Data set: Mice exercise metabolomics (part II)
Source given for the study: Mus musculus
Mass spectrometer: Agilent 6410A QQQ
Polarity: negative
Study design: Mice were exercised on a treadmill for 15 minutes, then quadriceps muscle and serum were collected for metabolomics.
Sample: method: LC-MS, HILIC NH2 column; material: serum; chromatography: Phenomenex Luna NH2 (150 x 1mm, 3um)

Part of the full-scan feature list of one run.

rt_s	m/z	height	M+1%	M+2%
795	210.933	6.6e3	-	-
795	283.266	3.3e3	-	-
797	210.935	6.9e3	-	-
802	286.914	9.0e3	-	-
805	160.844	3.8e3	-	-
806	288.911	4.5e3	17	-
807	208.937	1.4e4	-	-
811	232.927	1.2e4	-	-
820	720.062	3.7e4	28	40
821	540.056	5.2e5	17	4
821	662.104	2.1e5	25	6
821	576.032	4.4e4	19	38
821	993.656	2.6e4	80	-
821	698.079	2.1e4	27	38
821	684.084	8.3e3	32	7
821	932.632	3.7e3	70	-
822	562.037	2.0e4	20	5
822	328.046	3.5e3	-	-
825	134.897	3.7e3	-	-
834	325.024	3.2e3	-	-
836	325.022	3.8e3	-	-
840	698.080	1.4e4	25	45
840	684.085	4.6e3	-	-
844	207.072	5.8e3	-	-
861	197.810	5.9e3	-	-
869	249.042	3.5e3	14	-
887	160.845	3.8e3	-	-
894	197.811	5.9e3	-	-
898	286.915	1.6e4	-	-
901	249.038	3.5e3	-	-
905	248.977	4.8e3	-	-
909	195.814	4.7e3	-	-
915	233.927	3.9e3	-	-
920	160.847	3.7e3	-	-
921	232.927	2.3e4	-	-
921	208.937	2.0e4	-	-
921	210.935	9.4e3	-	-
921	162.842	3.6e3	-	-
921	249.043	3.2e3	-	-
923	195.816	4.6e3	-	-
923	234.927	3.6e3	-	-
925	248.975	4.8e3	-	-
928	232.928	2.4e4	-	-
931	208.938	2.0e4	-	-
933	288.913	8.2e3	-	-
935	154.950	5.2e3	-	-
939	255.236	5.8e3	-	-
940	194.910	4.1e3	-	-
941	175.046	1.0e4	-	-
943	207.073	6.2e3	-	-
946	233.928	4.3e3	-	-
946	258.925	3.2e3	-	-
948	208.939	1.9e4	-	-
953	175.050	1.1e4	-	-
953	234.929	3.3e3	-	-
956	172.961	1.1e4	11	-
956	248.978	3.5e3	-	-
957	288.914	8.1e3	-	-
957	255.239	5.6e3	20	-
959	247.045	7.0e3	-	-
961	188.060	1.0e4	11	-
963	207.073	5.7e3	-	-
964	154.952	4.8e3	-	-
966	111.014	5.4e3	-	-
966	187.104	4.4e3	-	-
967	173.015	2.9e4	7	-
967	696.111	5.6e3	26	8
967	247.050	5.1e3	-	-
971	172.966	7.2e3	-	-
972	117.027	6.5e4	5	-
972	236.997	1.1e4	12	-
973	197.817	3.6e3	-	-
973	236.001	3.4e3	-	-
974	73.037	7.1e3	-	-
977	133.023	3.5e5	5	1
977	275.031	7.5e4	10	3
977	115.012	7.3e4	4	-
977	274.035	2.0e4	-	-
977	137.036	1.8e4	-	-
977	71.022	1.2e4	4	-
977	279.045	6.8e3	-	-
977	119.031	6.1e3	-	-
979	309.002	1.4e4	14	-
979	386.978	1.3e4	21	22
979	207.078	6.3e3	-	-
980	542.076	3.1e4	20	6
980	585.083	2.3e4	21	5
980	314.974	8.2e3	16	-
981	363.043	1.2e4	13	-
981	286.978	4.2e3	-	-
982	481.018	3.4e3	-	-
983	229.020	1.5e5	6	-
983	459.038	5.3e4	13	-
983	173.017	1.6e4	7	-
983	371.024	8.0e3	13	-
983	305.037	7.7e3	-	-
983	423.016	6.7e3	9	-
983	390.995	3.6e3	-	-
983	449.002	3.4e3	-	-
984	96.977	2.5e4	-	-
984	306.997	6.1e3	14	-
984	429.027	4.6e3	17	-
984	678.100	3.3e3	28	-
985	401.032	8.8e4	10	-
985	424.976	6.9e3	-	-
985	212.970	5.2e3	-	-
985	365.011	5.0e3	-	-
986	384.977	5.3e3	-	-
986	978.145	4.8e3	37	-
986	366.974	3.8e3	-	-
987	248.984	8.7e3	-	-
987	437.047	4.5e3	18	-
988	489.044	2.7e4	13	-
988	453.020	4.3e3	15	-
989	431.039	4.5e4	11	5
989	145.018	4.6e3	-	-
990	461.048	1.7e4	-	-
990	491.015	3.4e3	-	-
991	259.026	2.2e5	7	2
991	519.055	5.5e4	15	6
991	265.046	1.0e4	-	-
991	316.984	5.2e3	13	38
991	541.036	4.4e3	-	-
991	525.074	4.3e3	-	-
991	337.003	4.3e3	16	-
992	1066.159	5.1e3	41	24
992	1044.179	4.3e3	56	16
992	255.093	4.3e3	23	-
992	528.058	4.0e3	25	7
992	467.047	4.0e3	22	-
992	475.033	3.8e3	-	-
993	289.037	2.2e5	8	3
993	549.066	6.9e4	14	5
993	207.018	4.0e4	7	-
993	579.076	3.2e4	17	6
993	207.067	9.2e3	12	6
993	571.049	5.6e3	16	-
993	346.994	4.2e3	-	-
993	103.008	3.6e3	-	-
993	555.085	3.5e3	-	-
994	784.153	4.2e5	31	8
994	1074.189	1.3e4	42	16
994	310.993	7.9e3	17	-
994	1096.170	4.3e3	47	27
995	806.133	1.6e4	35	9
995	199.006	8.4e3	6	-
996	387.006	2.8e4	-	-
996	356.995	2.4e4	9	-
996	326.984	8.8e3	-	-
998	904.102	4.8e3	35	13
999	174.946	5.1e3	-	-
1000	252.921	9.2e3	-	-
1000	455.102	7.2e3	22	8
1000	782.137	5.8e3	38	-
1000	145.022	3.3e3	-	-
1001	270.945	5.5e3	-	-
1002	288.956	2.6e4	14	10
1002	366.932	7.3e3	26	12
1002	287.959	7.1e3	-	-
1002	198.960	5.2e3	9	-
1002	161.015	5.0e3	-	-
1005	175.048	9.4e3	14	-
1005	172.964	8.8e3	-	-
1005	208.941	8.0e3	-	-
1005	232.931	7.6e3	19	-
1005	286.919	5.5e3	-	-
1005	154.953	4.4e3	-	-
1005	247.047	4.2e3	15	-
1005	210.938	3.9e3	-	-
1009	314.972	3.9e3	-	-
1011	606.087	4.1e3	25	-
1012	693.121	7.9e4	29	6
1012	361.080	2.3e4	-	-
1012	424.037	2.2e4	19	9
1012	404.017	1.4e4	-	-
1012	715.103	1.1e4	28	-
1012	1040.181	5.9e3	40	14
1012	576.078	4.4e3	28	13
1012	518.073	3.8e3	-	-
1012	636.098	3.4e3	33	-
1013	346.058	5.4e5	12	2
1013	361.076	2.2e4	-	-
1013	424.034	2.0e4	20	9
1013	502.013	1.6e4	25	14
1013	406.020	8.8e3	-	-
1013	368.039	8.7e3	15	-
1013	708.139	7.4e3	17	-
1013	134.049	4.0e3	-	-
1013	211.003	3.8e3	-	-
1015	579.992	3.7e3	38	22
1017	165.022	3.7e3	-	-
1024	288.915	5.5e3	-	-
1025	255.235	5.0e3	-	-
1028	234.922	3.8e3	-	-
1029	174.952	5.4e3	-	-
1031	207.072	6.1e3	-	-
1038	956.975	4.3e3	-	-
1040	258.923	3.6e3	15	-
1042	292.894	3.3e3	-	-
1042	175.046	1.1e4	-	-
1044	172.961	1.2e4	-	-
1044	207.071	5.5e3	-	-
1046	233.930	3.7e3	-	-
1047	197.809	3.4e3	-	-
1048	233.926	3.9e3	-	-
1048	364.891	3.3e3	-	-
1049	247.045	5.2e3	18	-
1049	258.928	3.5e3	-	-
1049	292.897	3.2e3	-	-
1050	955.972	2.2e4	-	-
1050	208.935	1.9e4	-	-
1050	255.234	4.9e3	-	-
1051	232.928	2.3e4	-	-
1051	208.938	1.9e4	-	-
1051	197.813	3.3e3	-	-
1053	210.935	8.5e3	-	-
1053	288.913	7.2e3	-	-
1054	980.017	6.2e4	22	6
1054	957.970	8.2e3	-	-
1054	996.011	7.0e3	20	-
1057	134.902	5.1e3	-	-
1063	725.112	6.2e4	26	7
1063	440.032	1.7e4	21	-
1063	747.093	1.1e4	30	9
1064	362.058	4.9e5	12	2
1064	518.010	9.1e3	27	13
1064	194.910	8.6e3	-	-
1064	207.074	5.3e3	-	-
1064	1088.164	3.8e3	38	15
1064	595.986	3.7e3	-	-
1064	558.068	3.6e3	-	-
1065	384.039	1.4e4	17	-
1065	420.015	1.1e4	14	49
1066	272.888	3.3e3	-	-
1073	258.925	3.6e3	-	-
1075	172.962	1.2e4	-	-
1075	175.047	9.1e3	-	-
1075	247.045	5.3e3	-	-
1077	234.927	3.4e3	-	-
1079	247.047	5.4e3	-	-
1082	232.930	2.4e4	-	-
1082	175.048	1.0e4	-	-
1082	288.914	7.8e3	-	-
1084	286.916	1.6e4	-	-
1086	208.940	2.0e4	-	-
1086	154.951	6.7e3	-	-
1087	233.929	3.8e3	-	-
1087	336.903	3.6e3	-	-
1088	258.925	4.2e3	-	-
1089	234.926	3.4e3	-	-
1090	255.237	5.1e3	21	-
1090	364.894	3.6e3	-	-
1090	197.813	3.4e3	-	-
1091	154.955	6.2e3	-	-
1093	208.942	2.0e4	-	-
1093	172.964	1.4e4	-	-
1093	210.938	9.1e3	13	-
1093	233.932	4.3e3	-	-
1094	286.915	1.6e4	19	49
1095	232.932	2.3e4	-	-
1095	172.961	1.3e4	-	-
1096	234.929	3.6e3	-	-
1097	208.938	1.9e4	-	-
1097	154.951	6.4e3	-	-
1098	133.018	6.1e3	-	-
1098	784.152	5.4e3	37	8
1104	394.954	6.8e3	18	-
1104	194.909	3.8e3	-	-
1105	430.975	9.0e3	15	14
1106	276.023	3.4e4	32	2
1106	297.001	2.2e4	-	-
1106	177.042	6.0e3	12	-
1106	456.970	5.8e3	21	-
1107	275.021	5.1e5	7	2
1107	551.045	1.3e5	14	5
1107	316.977	4.9e4	13	8
1107	574.990	2.7e4	20	9
1107	297.004	2.3e4	8	-
1107	352.998	1.7e4	13	-
1107	573.026	1.2e4	15	-
1107	559.032	1.1e4	-	-
1107	360.985	7.1e3	-	-
1107	177.046	6.0e3	-	-
1107	634.956	5.1e3	29	16
1107	257.010	5.0e3	-	-
1108	378.995	5.3e3	-	-
1108	438.961	3.9e3	18	-
1108	618.994	3.7e3	-	-
1109	303.014	9.9e3	-	-
1109	579.039	4.4e3	19	-
1109	521.034	3.8e3	-	-
1110	208.941	4.7e3	-	-
1111	245.010	8.9e3	-	-
1112	372.975	1.2e4	-	-
1114	215.000	3.9e3	-	-
1119	391.036	3.8e4	15	5
1119	129.023	1.6e4	-	-
1119	117.024	1.5e4	-	-
1119	390.041	9.3e3	-	-
1119	294.001	6.0e3	-	-
1120	191.025	5.7e5	7	2
1120	173.014	5.9e4	-	-
1120	294.998	2.5e4	14	-
1120	147.034	8.2e3	7	-
1121	85.034	4.6e3	-	-
1121	1018.092	4.3e3	36	13
1122	129.027	1.5e4	-	-
1122	753.060	6.0e3	59	-
1122	642.007	3.7e3	26	-
1123	742.071	6.1e5	25	6
1123	620.024	1.6e5	18	5
1123	764.052	3.1e4	27	8
1123	309.510	1.7e4	20	-
1123	111.013	1.5e4	-	-
1123	155.003	1.0e4	-	-
1123	956.065	7.5e3	30	37
1123	174.017	4.8e3	-	-
1123	642.002	3.6e3	26	-
1123	820.047	3.3e3	37	-
1125	425.096	3.2e3	29	-
1127	928.063	2.4e4	34	10
1127	950.044	4.7e3	33	-
1127	301.016	4.4e3	-	-
1128	197.043	5.7e4	-	-
1128	116.030	6.4e3	-	-
1129	197.046	5.7e4	-	-
1129	377.019	9.0e3	-	-
1129	378.994	5.3e3	16	-
1129	383.038	3.2e3	-	-
1130	377.016	7.9e3	-	-
1131	184.993	1.7e5	4	2
1131	370.985	1.0e5	8	-
1131	206.974	1.2e4	5	-
1131	392.965	7.5e3	-	-
1131	288.966	6.1e3	-	-
1131	385.003	5.8e3	-	-
1131	96.976	3.8e3	-	-
1132	184.989	1.7e5	3	2
1132	370.981	9.9e4	8	-
1132	394.928	2.8e4	12	6
1132	226.949	2.3e4	-	-
1132	206.970	1.4e4	-	-
1132	288.962	6.3e3	-	-
1132	472.904	4.0e3	-	-
1132	96.973	3.8e3	-	-
1133	226.945	2.0e4	10	7
1133	371.981	6.8e3	-	-
1133	366.942	5.6e3	15	-
1139	262.966	3.0e4	9	7
1139	244.954	6.4e3	-	-
1139	207.072	5.4e3	-	-
1139	174.951	5.3e3	-	-
1139	258.924	3.3e3	-	-
1140	166.978	5.4e3	-	-
1141	172.961	1.1e4	-	-
1141	418.920	3.9e3	23	13
1147	175.050	9.7e3	-	-
1148	286.919	1.0e4	-	-
1148	207.076	6.0e3	13	-
1149	232.929	1.7e4	17	16
1149	286.915	1.1e4	18	42
1149	154.953	6.9e3	-	-
1149	247.047	3.9e3	-	-
1149	336.902	3.6e3	-	-
1150	172.962	1.4e4	-	-
1154	175.047	1.0e4	14	-
1154	154.950	6.2e3	-	-
1156	207.073	5.9e3	-	-
1156	234.919	4.7e3	-	-
1156	323.935	4.1e3	-	-
1157	156.941	1.1e4	-	-
1158	244.956	3.1e4	-	-
1158	255.238	5.1e3	-	-
1159	166.978	1.3e5	9	1
1159	334.960	8.1e4	18	4
1159	148.967	2.1e4	-	-
1159	226.945	2.0e4	-	-
1159	394.926	2.0e4	22	11
1159	376.916	1.6e4	26	12
1159	246.946	9.7e3	-	-
1159	436.884	5.1e3	29	-
1160	78.962	4.6e4	-	-
1160	436.880	4.9e3	29	-
1161	245.959	4.6e3	-	-
1162	322.933	1.9e4	-	-
1163	400.910	6.0e3	28	20
1165	288.915	3.7e3	-	-
1166	191.024	3.9e4	6	-
1166	173.011	5.8e3	-	-
1169	372.975	5.8e3	19	13
1169	255.236	4.2e3	-	-
1171	448.007	2.5e4	13	-
1171	294.998	4.9e3	20	-
1171	408.013	4.3e3	17	-
1172	426.026	6.2e5	12	3
1172	853.054	4.1e4	28	8
1172	504.002	2.8e4	17	-
1172	875.035	7.1e3	30	-
1172	346.059	7.0e3	-	-
1172	483.984	5.4e3	-	-
